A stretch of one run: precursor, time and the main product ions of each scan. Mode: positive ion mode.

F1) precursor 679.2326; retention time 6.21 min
177.090 : 2; 229.193 : 2; 249.995 : 2; 279.184 : 2; 283.078 : 2; 319.197 : 2; 335.185 : 2; 337.105 : 33; 337.202 : 2; 338.109 : 5; 347.224 : 2; 365.134 : 100; 366.139 : 15; 367.141 : 3; 383.117 : 2; 399.190 : 2; 421.317 : 2; 467.274 : 2; 496.402 : 2; 502.195 : 2; 517.765 : 2; 533.128 : 2; 645.394 : 2; 651.164 : 3; 673.349 : 2; 676.382 : 2; 677.356 : 2; 677.423 : 4

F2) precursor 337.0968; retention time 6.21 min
99.082 : 12; 149.098 : 12; 152.970 : 13; 155.107 : 13; 167.112 : 13; 180.181 : 10; 196.131 : 12; 201.147 : 10; 209.068 : 11; 221.121 : 11; 245.193 : 10; 263.124 : 13; 275.192 : 11; 275.237 : 10; 277.075 : 14; 288.067 : 11; 291.064 : 15; 296.179 : 14; 299.159 : 11; 302.289 : 13; 313.065 : 11; 314.389 : 12; 314.703 : 11; 321.265 : 11; 322.250 : 11; 329.189 : 10; 335.123 : 100; 335.167 : 11

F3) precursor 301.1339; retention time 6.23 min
97.103 : 32; 109.105 : 26; 124.117 : 27; 125.132 : 25; 138.844 : 27; 151.148 : 26; 163.152 : 26; 171.138 : 25; 180.181 : 24; 181.156 : 27; 206.180 : 25; 215.087 : 24; 223.121 : 24; 223.207 : 29; 239.237 : 36; 240.243 : 41; 245.077 : 51; 247.293 : 25; 257.141 : 29; 257.243 : 41; 258.250 : 82; 259.239 : 29; 261.177 : 25; 263.245 : 46; 267.233 : 25; 275.146 : 24; 285.277 : 100; 299.203 : 29

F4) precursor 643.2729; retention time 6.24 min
163.076 : 6; 224.177 : 4; 228.168 : 3; 241.206 : 3; 259.172 : 3; 291.071 : 4; 301.137 : 6; 315.131 : 3; 332.255 : 3; 337.103 : 5; 345.020 : 3; 365.135 : 100; 366.138 : 28; 367.133 : 5; 367.255 : 3; 394.884 : 3; 399.302 : 3; 407.327 : 3; 426.191 : 3; 429.245 : 3; 435.314 : 3; 440.298 : 5; 494.839 : 4; 496.255 : 3; 626.440 : 3; 640.373 : 3; 640.408 : 14; 641.405 : 5

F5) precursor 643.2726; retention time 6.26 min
97.103 : 4; 107.039 : 5; 137.097 : 5; 137.131 : 5; 149.059 : 6; 186.051 : 5; 197.129 : 4; 223.136 : 6; 237.110 : 6; 277.178 : 4; 301.143 : 4; 338.101 : 5; 364.983 : 4; 365.135 : 100; 365.231 : 4; 366.140 : 24; 367.142 : 7; 387.049 : 5; 414.274 : 5; 439.347 : 6; 458.330 : 4; 470.257 : 5; 494.751 : 5; 542.224 : 5; 579.381 : 5; 592.355 : 5; 640.398 : 11; 641.414 : 5

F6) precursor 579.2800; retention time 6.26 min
121.027 : 7; 133.085 : 7; 276.149 : 5; 281.037 : 5; 285.841 : 6; 293.209 : 6; 299.217 : 6; 301.140 : 100; 302.143 : 16; 303.137 : 8; 309.197 : 6; 314.326 : 6; 319.154 : 8; 339.239 : 6; 352.206 : 5; 355.214 : 8; 363.709 : 6; 365.130 : 6; 383.264 : 7; 391.246 : 6; 408.214 : 6; 495.385 : 6; 509.349 : 5; 510.363 : 6; 513.219 : 6; 513.379 : 6; 576.307 : 8; 577.342 : 16

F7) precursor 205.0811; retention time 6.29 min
121.029 : 16; 121.098 : 5; 123.077 : 7; 145.934 : 15; 146.991 : 6; 147.966 : 7; 149.023 : 100; 150.027 : 7; 151.076 : 7; 162.012 : 6; 163.943 : 6; 166.987 : 6; 175.035 : 6; 181.950 : 9; 189.161 : 12; 203.112 : 6

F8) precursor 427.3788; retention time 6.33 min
95.086 : 1; 109.099 : 1; 233.116 : 1; 324.326 : 100; 324.377 : 1; 325.328 : 23; 326.331 : 3; 334.673 : 1; 371.179 : 2

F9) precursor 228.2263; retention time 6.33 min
100.933 : 7; 105.032 : 11; 116.970 : 6; 135.947 : 6; 146.958 : 6; 149.057 : 5; 155.139 : 8; 163.941 : 5; 181.092 : 7; 181.952 : 6; 186.950 : 7; 193.083 : 6; 193.122 : 6; 195.122 : 9; 203.140 : 9; 208.069 : 7; 226.229 : 6; 228.230 : 100

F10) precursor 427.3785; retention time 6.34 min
132.064 : 1; 143.083 : 1; 221.219 : 1; 233.118 : 2; 244.204 : 1; 253.146 : 1; 261.106 : 1; 275.189 : 1; 287.133 : 1; 312.211 : 1; 319.191 : 1; 323.981 : 1; 324.230 : 1; 324.325 : 100; 324.394 : 1; 325.328 : 15; 326.335 : 4; 367.252 : 1; 393.329 : 1; 407.055 : 2; 407.311 : 1; 417.088 : 1; 424.232 : 1; 425.288 : 2; 425.353 : 2

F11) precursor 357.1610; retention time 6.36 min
105.034 : 20; 119.048 : 4; 120.053 : 4; 121.102 : 4; 127.072 : 4; 141.118 : 5; 159.077 : 5; 163.074 : 100; 164.076 : 6; 165.086 : 4; 171.055 : 4; 175.109 : 5; 175.994 : 4; 176.150 : 5; 177.090 : 27; 199.070 : 4; 259.092 : 4; 268.277 : 4; 281.208 : 4; 296.283 : 4; 303.230 : 4; 323.168 : 4; 337.222 : 5; 338.340 : 23; 339.340 : 8; 345.253 : 4; 351.069 : 4; 355.369 : 4

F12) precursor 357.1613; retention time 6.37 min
91.056 : 4; 105.033 : 38; 119.048 : 24; 120.054 : 6; 127.074 : 4; 163.074 : 100; 164.075 : 4; 177.090 : 25; 187.075 : 4; 210.101 : 5; 217.083 : 5; 225.220 : 5; 283.262 : 6; 285.693 : 5; 299.158 : 5; 305.249 : 4; 308.327 : 7; 310.348 : 5; 315.052 : 5; 320.339 : 7; 336.155 : 5; 338.341 : 33; 339.301 : 5; 339.340 : 12; 340.345 : 5; 355.233 : 4; 355.289 : 8; 355.375 : 6

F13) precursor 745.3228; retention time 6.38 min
105.031 : 36; 111.042 : 36; 123.046 : 39; 147.120 : 41; 163.112 : 39; 170.091 : 36; 177.086 : 52; 193.155 : 38; 201.110 : 70; 203.130 : 42; 228.129 : 100; 235.125 : 36; 251.210 : 38; 289.848 : 45; 313.237 : 38; 368.143 : 39; 369.166 : 38; 378.194 : 56; 379.143 : 48; 409.199 : 38; 411.225 : 42; 469.343 : 67; 470.358 : 44; 490.140 : 41; 711.476 : 45; 730.795 : 38; 743.379 : 53; 743.492 : 48

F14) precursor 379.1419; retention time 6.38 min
98.977 : 70; 105.033 : 91; 108.084 : 70; 153.138 : 61; 191.143 : 61; 195.122 : 58; 223.139 : 67; 233.232 : 58; 243.211 : 61; 257.117 : 100; 261.043 : 42; 261.215 : 67; 263.034 : 58; 281.101 : 64; 287.814 : 67; 289.175 : 58; 297.219 : 61; 300.688 : 67; 315.158 : 73; 331.210 : 64; 333.303 : 70; 340.162 : 97; 359.297 : 61; 363.309 : 64; 364.304 : 67; 377.197 : 61; 377.267 : 58; 377.305 : 79

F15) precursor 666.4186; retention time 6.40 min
98.984 : 6; 124.122 : 3; 124.999 : 19; 144.074 : 3; 151.024 : 3; 163.079 : 3; 166.060 : 4; 184.073 : 100; 185.076 : 6; 208.106 : 3; 256.163 : 3; 262.132 : 3; 357.175 : 4; 363.205 : 3; 365.131 : 6; 366.124 : 4; 367.185 : 3; 371.282 : 3; 372.344 : 3; 412.342 : 3; 463.217 : 3; 464.862 : 3; 520.293 : 3; 595.426 : 3; 631.441 : 3; 646.106 : 3; 659.935 : 4; 664.448 : 4

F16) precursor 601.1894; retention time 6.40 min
94.064 : 27; 103.051 : 22; 105.032 : 62; 109.066 : 26; 110.105 : 24; 131.079 : 21; 141.116 : 22; 147.114 : 21; 149.061 : 26; 150.065 : 24; 163.076 : 55; 165.083 : 22; 284.293 : 22; 299.210 : 23; 365.133 : 35; 386.240 : 24; 395.248 : 38; 404.363 : 31; 406.681 : 21; 422.357 : 100; 423.361 : 42; 433.177 : 23; 440.377 : 52; 449.292 : 29; 584.415 : 43; 585.404 : 36; 598.406 : 22; 599.423 : 25

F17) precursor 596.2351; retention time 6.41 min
105.033 : 54; 106.035 : 12; 109.099 : 9; 112.047 : 8; 127.889 : 8; 149.058 : 100; 150.064 : 8; 163.074 : 95; 164.079 : 25; 167.113 : 8; 183.099 : 8; 193.084 : 49; 193.124 : 9; 196.089 : 8; 221.116 : 13; 237.190 : 11; 270.149 : 8; 341.102 : 63; 369.134 : 17; 389.945 : 8; 399.146 : 11; 407.291 : 9; 445.919 : 9; 509.269 : 13; 517.317 : 9; 579.217 : 9; 582.256 : 9; 594.334 : 10

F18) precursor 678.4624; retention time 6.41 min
93.067 : 7; 121.062 : 9; 149.098 : 9; 171.063 : 8; 175.096 : 10; 247.203 : 22; 275.169 : 8; 308.229 : 8; 310.198 : 8; 315.282 : 8; 337.102 : 61; 349.177 : 16; 365.134 : 100; 366.137 : 26; 367.133 : 16; 367.246 : 8; 379.147 : 20; 380.155 : 10; 422.759 : 9; 440.265 : 9; 461.251 : 8; 470.231 : 8; 490.316 : 9; 541.298 : 11; 552.746 : 10; 661.448 : 22; 662.455 : 9; 676.944 : 8

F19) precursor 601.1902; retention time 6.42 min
123.086 : 18; 127.115 : 16; 138.089 : 35; 141.114 : 33; 142.081 : 19; 148.085 : 17; 163.074 : 31; 172.107 : 17; 201.158 : 16; 203.142 : 16; 225.118 : 18; 227.049 : 22; 255.168 : 19; 261.104 : 34; 268.202 : 16; 317.255 : 16; 365.132 : 65; 386.811 : 27; 422.361 : 100; 423.360 : 26; 426.725 : 17; 440.371 : 21; 450.266 : 18; 546.342 : 18; 581.783 : 18; 583.441 : 25; 584.401 : 34; 599.387 : 28

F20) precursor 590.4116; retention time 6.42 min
91.050 : 16; 106.074 : 12; 119.086 : 18; 133.088 : 12; 137.099 : 14; 147.081 : 14; 173.128 : 13; 209.145 : 12; 235.207 : 13; 274.187 : 22; 279.164 : 14; 285.283 : 12; 291.224 : 13; 292.236 : 19; 293.222 : 12; 313.206 : 19; 320.763 : 13; 348.968 : 14; 359.207 : 14; 368.952 : 14; 429.407 : 12; 433.288 : 13; 436.120 : 12; 528.250 : 13; 571.587 : 15; 573.399 : 100; 574.401 : 45; 580.329 : 12

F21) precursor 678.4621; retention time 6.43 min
117.097 : 7; 121.062 : 6; 121.097 : 6; 133.079 : 7; 143.088 : 6; 149.134 : 7; 151.107 : 6; 155.100 : 8; 165.119 : 6; 184.068 : 6; 207.134 : 8; 267.233 : 7; 289.212 : 7; 291.224 : 9; 314.266 : 7; 337.100 : 62; 338.108 : 15; 347.169 : 7; 365.135 : 100; 366.138 : 41; 367.125 : 11; 367.152 : 6; 402.235 : 6; 506.230 : 7; 521.436 : 7; 621.253 : 7; 661.445 : 15; 662.474 : 7

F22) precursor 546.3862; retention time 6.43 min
117.070 : 14; 125.096 : 16; 133.085 : 37; 177.111 : 28; 197.121 : 15; 207.172 : 22; 210.121 : 14; 211.134 : 17; 219.174 : 14; 221.139 : 14; 222.142 : 15; 235.137 : 24; 247.202 : 17; 258.197 : 16; 278.188 : 14; 320.749 : 16; 335.259 : 17; 350.161 : 15; 387.264 : 15; 394.730 : 16; 401.048 : 17; 403.228 : 34; 443.273 : 21; 459.284 : 16; 507.372 : 17; 529.376 : 100; 530.380 : 37; 544.364 : 16

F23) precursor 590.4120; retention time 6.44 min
93.074 : 8; 109.097 : 8; 111.119 : 9; 121.061 : 14; 133.089 : 23; 157.122 : 8; 177.111 : 11; 201.104 : 9; 207.095 : 10; 213.167 : 8; 215.128 : 9; 257.259 : 8; 272.209 : 11; 280.225 : 10; 291.235 : 9; 305.176 : 8; 336.260 : 13; 360.210 : 8; 426.216 : 8; 518.403 : 9; 539.241 : 10; 554.374 : 8; 555.389 : 9; 560.349 : 8; 573.397 : 100; 574.400 : 24; 575.412 : 12; 587.345 : 9

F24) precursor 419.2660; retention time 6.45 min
105.034 : 28; 107.053 : 9; 127.059 : 10; 133.085 : 17; 141.112 : 10; 149.020 : 9; 163.076 : 100; 163.114 : 12; 164.076 : 11; 165.080 : 12; 171.133 : 9; 173.099 : 10; 188.112 : 10; 221.116 : 11; 231.100 : 11; 249.113 : 13; 252.163 : 10; 255.099 : 10; 265.218 : 9; 325.290 : 10; 335.187 : 14; 339.155 : 10; 353.219 : 12; 354.217 : 10; 364.669 : 11; 383.786 : 16; 402.024 : 10; 417.233 : 12

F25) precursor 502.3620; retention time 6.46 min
107.086 : 8; 113.095 : 12; 118.075 : 8; 121.078 : 10; 131.084 : 10; 133.087 : 13; 159.112 : 8; 163.075 : 8; 177.115 : 8; 189.155 : 9; 209.119 : 13; 245.135 : 10; 251.169 : 9; 253.141 : 18; 272.281 : 10; 291.227 : 17; 297.219 : 8; 314.068 : 9; 315.182 : 12; 337.100 : 9; 359.205 : 35; 360.210 : 29; 368.223 : 9; 397.280 : 8; 425.305 : 10; 485.347 : 100; 486.345 : 34; 502.369 : 53

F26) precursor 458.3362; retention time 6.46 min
103.054 : 7; 104.067 : 8; 105.032 : 7; 107.086 : 7; 114.102 : 6; 119.086 : 7; 127.063 : 9; 133.085 : 17; 162.133 : 7; 172.948 : 7; 179.123 : 9; 187.143 : 7; 197.012 : 7; 209.114 : 11; 252.188 : 7; 253.060 : 7; 315.180 : 65; 316.182 : 21; 348.077 : 7; 349.666 : 7; 351.162 : 7; 363.299 : 12; 375.246 : 8; 416.146 : 7; 441.318 : 100; 442.329 : 25; 455.348 : 8; 458.336 : 17

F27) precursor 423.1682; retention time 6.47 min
115.077 : 34; 122.018 : 37; 165.082 : 44; 169.056 : 39; 179.104 : 34; 179.141 : 32; 187.148 : 35; 195.127 : 37; 239.145 : 63; 264.978 : 37; 289.161 : 34; 291.183 : 35; 303.927 : 39; 309.085 : 34; 344.831 : 35; 353.196 : 50; 358.123 : 40; 359.143 : 34; 360.795 : 40; 365.159 : 35; 377.213 : 39; 382.899 : 40; 393.262 : 39; 402.227 : 42; 407.296 : 34; 409.283 : 35; 420.285 : 100; 421.287 : 55

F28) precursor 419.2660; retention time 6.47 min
105.033 : 76; 117.069 : 11; 121.069 : 13; 163.075 : 100; 164.076 : 12; 179.981 : 14; 217.110 : 14; 219.177 : 11; 221.118 : 10; 239.148 : 14; 273.151 : 12; 287.079 : 15; 313.209 : 11; 339.140 : 13; 354.190 : 11; 354.947 : 14; 357.237 : 10; 399.075 : 12; 400.291 : 12; 401.247 : 18; 401.322 : 11; 403.300 : 12; 417.282 : 11; 417.335 : 10; 417.408 : 11

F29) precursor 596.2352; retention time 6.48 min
105.033 : 45; 106.036 : 6; 135.047 : 2; 137.132 : 2; 149.028 : 2; 149.058 : 69; 150.061 : 6; 161.842 : 2; 163.074 : 100; 164.077 : 18; 165.080 : 2; 177.115 : 2; 193.085 : 29; 194.087 : 10; 195.051 : 2; 221.117 : 23; 222.122 : 5; 337.206 : 2; 341.101 : 35; 342.106 : 7; 343.105 : 3; 369.130 : 12; 370.128 : 3; 399.144 : 7; 432.370 : 2; 524.569 : 2; 579.224 : 6; 593.914 : 2

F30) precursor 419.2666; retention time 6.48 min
105.033 : 56; 128.153 : 22; 163.074 : 100; 164.080 : 26; 169.120 : 16; 195.088 : 17; 245.143 : 17; 255.234 : 18; 265.157 : 18; 275.163 : 17; 277.158 : 16; 298.125 : 20; 311.154 : 21; 331.216 : 20; 335.015 : 17; 339.154 : 22; 340.162 : 21; 342.399 : 25; 348.114 : 21; 399.322 : 21; 403.272 : 16; 417.250 : 12

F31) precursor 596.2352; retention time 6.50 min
105.033 : 74; 106.036 : 4; 146.098 : 3; 149.021 : 3; 149.059 : 97; 150.063 : 9; 151.065 : 3; 163.075 : 100; 164.080 : 16; 188.104 : 3; 193.085 : 49; 194.088 : 3; 195.091 : 2; 221.115 : 22; 224.126 : 2; 227.202 : 3; 233.078 : 2; 329.099 : 3; 341.101 : 49; 342.102 : 5; 343.103 : 4; 369.131 : 21; 370.135 : 5; 399.143 : 16; 400.153 : 2; 413.167 : 3; 415.249 : 3; 579.217 : 5

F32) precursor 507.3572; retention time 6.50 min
109.098 : 6; 111.119 : 6; 124.085 : 6; 144.079 : 6; 209.192 : 7; 235.213 : 7; 293.205 : 9; 313.245 : 6; 331.198 : 7; 343.253 : 6; 378.217 : 6; 407.330 : 21; 408.328 : 6; 417.242 : 7; 423.237 : 9; 424.360 : 11; 425.362 : 14; 429.317 : 100; 430.319 : 10; 442.140 : 6; 484.343 : 7; 487.358 : 6; 498.848 : 17; 499.366 : 6; 499.864 : 7; 501.333 : 10; 504.320 : 6; 505.348 : 7

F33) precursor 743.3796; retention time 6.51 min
95.082 : 6; 98.103 : 3; 107.080 : 3; 109.097 : 3; 125.096 : 6; 133.088 : 3; 181.097 : 3; 189.111 : 7; 195.099 : 4; 203.029 : 3; 245.106 : 3; 245.135 : 3; 249.910 : 3; 313.276 : 4; 337.242 : 3; 360.089 : 3; 399.253 : 3; 427.271 : 3; 483.368 : 100; 483.521 : 4; 484.370 : 24; 485.375 : 7; 521.332 : 3; 555.295 : 5; 606.260 : 3; 725.390 : 3; 725.453 : 3; 729.533 : 4

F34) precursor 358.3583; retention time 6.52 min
91.965 : 6; 105.000 : 5; 105.033 : 34; 106.038 : 6; 109.105 : 4; 123.119 : 4; 129.061 : 4; 163.075 : 100; 163.135 : 5; 164.078 : 8; 188.997 : 4; 214.013 : 5; 281.031 : 4; 283.158 : 6; 306.156 : 5; 311.358 : 5; 322.346 : 14; 328.277 : 5; 331.209 : 4; 338.346 : 4; 340.281 : 9; 340.355 : 28; 341.234 : 5; 341.269 : 7; 341.364 : 14; 346.206 : 4; 356.236 : 5; 356.284 : 20

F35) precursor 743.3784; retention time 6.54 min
125.096 : 8; 128.065 : 5; 165.091 : 4; 220.120 : 7; 244.074 : 5; 246.153 : 4; 269.141 : 5; 283.257 : 6; 297.339 : 6; 315.280 : 5; 337.108 : 10; 409.879 : 5; 426.281 : 6; 427.150 : 21; 428.152 : 12; 429.159 : 7; 429.246 : 6; 430.153 : 5; 483.368 : 100; 484.373 : 20; 485.373 : 8; 527.341 : 4; 547.323 : 5; 564.286 : 4; 640.277 : 5; 715.467 : 5; 726.397 : 5; 730.528 : 6

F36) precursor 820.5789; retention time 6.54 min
117.092 : 64; 133.082 : 48; 141.040 : 57; 177.118 : 57; 184.071 : 50; 184.214 : 73; 205.034 : 61; 215.143 : 48; 221.139 : 50; 222.136 : 55; 261.154 : 55; 273.013 : 50; 274.928 : 50; 281.094 : 55; 291.159 : 55; 295.159 : 50; 301.270 : 52; 312.928 : 48; 315.200 : 64; 427.143 : 100; 474.292 : 50; 485.302 : 50; 666.900 : 55; 720.411 : 57; 746.030 : 55; 801.480 : 52; 804.584 : 59; 817.575 : 55

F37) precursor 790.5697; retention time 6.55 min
90.059 : 34; 133.085 : 35; 137.092 : 40; 147.114 : 35; 181.087 : 34; 181.106 : 45; 221.145 : 69; 222.142 : 49; 271.254 : 37; 288.192 : 34; 317.230 : 34; 346.228 : 32; 388.267 : 32; 393.290 : 34; 395.350 : 32; 397.250 : 32; 413.178 : 37; 453.347 : 38; 619.238 : 34; 625.776 : 38; 729.228 : 38; 729.564 : 43; 761.192 : 40; 767.849 : 34; 773.564 : 100; 774.551 : 66; 775.569 : 88; 788.441 : 57

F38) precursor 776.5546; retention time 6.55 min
111.077 : 52; 115.074 : 50; 133.086 : 100; 169.107 : 50; 177.111 : 52; 185.117 : 64; 229.149 : 59; 257.259 : 50; 315.283 : 64; 318.722 : 50; 327.194 : 57; 345.304 : 50; 355.228 : 50; 375.254 : 52; 386.220 : 59; 423.126 : 59; 428.172 : 52; 495.401 : 50; 568.910 : 59; 573.866 : 55; 591.342 : 50; 592.371 : 57; 606.950 : 57; 615.207 : 55; 725.451 : 50; 759.555 : 95; 760.557 : 68; 773.571 : 98

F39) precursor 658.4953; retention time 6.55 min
133.081 : 23; 147.080 : 25; 163.074 : 38; 184.085 : 25; 205.145 : 23; 237.993 : 25; 252.178 : 23; 271.262 : 33; 271.976 : 25; 337.103 : 23; 365.137 : 41; 369.740 : 24; 377.286 : 27; 393.230 : 25; 397.236 : 24; 482.381 : 69; 482.441 : 23; 500.396 : 40; 566.144 : 24; 627.388 : 24; 639.429 : 41; 641.404 : 29; 641.484 : 100; 641.574 : 24; 643.504 : 24; 644.443 : 48; 656.422 : 33; 656.494 : 42

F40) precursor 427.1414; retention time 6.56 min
95.088 : 22; 102.066 : 24; 105.032 : 18; 117.094 : 19; 127.146 : 19; 133.084 : 16; 135.098 : 16; 151.112 : 16; 163.028 : 17; 164.078 : 16; 173.081 : 16; 188.101 : 19; 208.054 : 18; 232.128 : 19; 233.122 : 18; 239.151 : 19; 240.117 : 22; 245.075 : 19; 275.195 : 16; 305.114 : 100; 307.120 : 17; 329.185 : 29; 329.694 : 19; 378.337 : 22; 384.226 : 19; 409.365 : 17; 411.362 : 17; 424.778 : 24

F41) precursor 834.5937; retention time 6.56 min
97.109 : 25; 123.083 : 23; 133.088 : 33; 145.102 : 22; 151.073 : 20; 153.086 : 23; 165.121 : 20; 184.077 : 22; 211.111 : 20; 219.097 : 20; 227.126 : 22; 239.132 : 20; 274.147 : 24; 275.113 : 21; 366.130 : 21; 388.733 : 23; 391.124 : 25; 427.153 : 100; 428.155 : 31; 494.357 : 25; 521.341 : 21; 615.281 : 21; 722.750 : 25; 743.301 : 22; 771.981 : 25; 805.408 : 25; 808.356 : 22; 817.581 : 41

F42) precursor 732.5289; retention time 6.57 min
133.087 : 92; 134.037 : 30; 138.097 : 33; 149.098 : 28; 161.112 : 28; 177.108 : 98; 209.097 : 30; 221.136 : 35; 222.023 : 37; 225.073 : 29; 232.125 : 29; 258.248 : 28; 301.270 : 31; 337.102 : 30; 365.132 : 41; 397.236 : 45; 418.265 : 29; 493.575 : 37; 529.329 : 30; 535.425 : 30; 547.336 : 36; 565.415 : 31; 715.522 : 100; 716.521 : 52; 717.528 : 43; 729.537 : 63; 729.902 : 30; 730.525 : 30

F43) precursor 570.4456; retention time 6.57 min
103.037 : 10; 117.088 : 9; 177.110 : 44; 178.121 : 11; 183.214 : 11; 221.141 : 22; 243.149 : 19; 254.146 : 11; 280.937 : 10; 283.173 : 16; 309.195 : 13; 315.286 : 20; 320.749 : 11; 327.199 : 15; 331.211 : 13; 371.229 : 30; 372.220 : 14; 427.271 : 11; 436.776 : 11; 453.245 : 11; 459.340 : 10; 519.372 : 10; 531.192 : 10; 540.489 : 10; 552.409 : 10; 553.430 : 100; 554.435 : 57; 560.359 : 12

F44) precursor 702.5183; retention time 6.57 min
119.086 : 30; 132.996 : 23; 133.084 : 37; 139.078 : 26; 141.111 : 25; 164.080 : 25; 187.110 : 23; 188.980 : 23; 209.051 : 24; 223.150 : 23; 233.102 : 24; 265.161 : 30; 315.283 : 42; 337.105 : 36; 343.155 : 42; 352.262 : 24; 362.239 : 24; 365.134 : 100; 393.270 : 31; 445.289 : 28; 493.239 : 29; 496.215 : 24; 503.304 : 56; 653.337 : 31; 685.506 : 92; 685.584 : 24; 686.516 : 62; 700.543 : 24

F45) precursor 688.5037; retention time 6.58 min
108.082 : 24; 109.062 : 21; 111.041 : 21; 133.084 : 24; 135.079 : 22; 169.193 : 21; 177.109 : 37; 212.129 : 24; 213.213 : 22; 219.121 : 28; 221.140 : 54; 222.141 : 21; 269.170 : 21; 301.272 : 37; 302.265 : 23; 309.193 : 21; 315.284 : 41; 342.244 : 21; 365.138 : 42; 367.251 : 26; 379.917 : 26; 503.307 : 34; 529.315 : 21; 651.393 : 30; 671.491 : 100; 672.494 : 68; 685.512 : 36; 686.503 : 39

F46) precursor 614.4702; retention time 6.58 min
133.085 : 17; 147.114 : 20; 161.092 : 18; 177.162 : 18; 183.209 : 18; 195.183 : 18; 207.095 : 22; 221.129 : 17; 233.068 : 18; 245.072 : 18; 261.183 : 18; 266.155 : 18; 299.107 : 20; 306.145 : 18; 309.187 : 40; 329.691 : 18; 337.101 : 40; 338.107 : 28; 366.151 : 18; 385.233 : 20; 399.367 : 18; 415.250 : 31; 499.350 : 20; 594.393 : 20; 597.457 : 100; 598.465 : 24; 611.470 : 19; 612.460 : 24

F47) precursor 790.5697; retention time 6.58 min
105.036 : 51; 112.083 : 49; 133.085 : 45; 145.104 : 41; 147.114 : 39; 163.071 : 47; 177.117 : 49; 195.113 : 43; 201.054 : 51; 205.128 : 45; 304.190 : 49; 310.033 : 45; 327.204 : 43; 359.229 : 39; 365.132 : 39; 384.203 : 39; 397.234 : 45; 409.883 : 51; 419.331 : 47; 519.825 : 45; 563.951 : 51; 576.362 : 47; 602.433 : 41; 622.339 : 41; 627.229 : 41; 708.475 : 43; 733.490 : 43; 773.552 : 100

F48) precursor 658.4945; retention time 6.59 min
102.064 : 9; 117.092 : 13; 133.085 : 14; 177.112 : 20; 221.137 : 20; 227.118 : 12; 235.100 : 10; 309.186 : 16; 315.284 : 21; 345.234 : 9; 353.221 : 11; 365.128 : 9; 399.735 : 10; 406.288 : 9; 414.885 : 9; 415.251 : 12; 438.731 : 9; 443.315 : 9; 459.283 : 14; 469.321 : 11; 561.386 : 12; 562.400 : 10; 597.463 : 19; 621.438 : 9; 639.400 : 9; 641.483 : 100; 642.487 : 39; 643.482 : 18

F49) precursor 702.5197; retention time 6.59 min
78.028 : 17; 106.037 : 17; 117.091 : 17; 120.080 : 17; 120.877 : 17; 122.104 : 18; 123.119 : 18; 183.212 : 18; 209.079 : 22; 255.149 : 18; 283.128 : 19; 327.104 : 18; 327.161 : 17; 333.107 : 18; 343.151 : 18; 365.138 : 94; 371.244 : 19; 390.299 : 18; 427.147 : 30; 503.303 : 20; 597.455 : 24; 684.409 : 25; 684.799 : 21; 685.503 : 100; 686.517 : 42; 694.370 : 20; 699.437 : 20; 700.354 : 18

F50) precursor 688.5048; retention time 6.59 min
131.070 : 32; 143.102 : 31; 145.078 : 34; 145.097 : 34; 155.144 : 32; 163.023 : 34; 175.101 : 32; 177.111 : 38; 219.121 : 31; 253.179 : 35; 257.245 : 34; 277.102 : 32; 301.274 : 32; 310.180 : 39; 337.099 : 51; 355.183 : 32; 366.131 : 37; 367.274 : 35; 375.254 : 37; 387.284 : 32; 399.369 : 44; 503.297 : 61; 671.496 : 65; 672.495 : 35; 681.956 : 100; 682.492 : 32; 685.503 : 77; 686.519 : 62

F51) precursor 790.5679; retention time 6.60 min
97.052 : 39; 133.088 : 64; 149.093 : 46; 177.109 : 46; 190.048 : 36; 207.098 : 36; 245.134 : 34; 283.170 : 34; 297.154 : 37; 303.372 : 54; 309.193 : 37; 315.013 : 42; 338.111 : 86; 353.203 : 37; 371.217 : 39; 424.215 : 44; 435.049 : 39; 450.290 : 36; 459.280 : 37; 492.785 : 37; 493.339 : 37; 529.928 : 47; 573.409 : 41; 585.292 : 34; 600.288 : 53; 773.562 : 100; 774.566 : 44; 781.345 : 47

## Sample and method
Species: Homo sapiens
Instrument: maXis
Sample: material: skin swab
Data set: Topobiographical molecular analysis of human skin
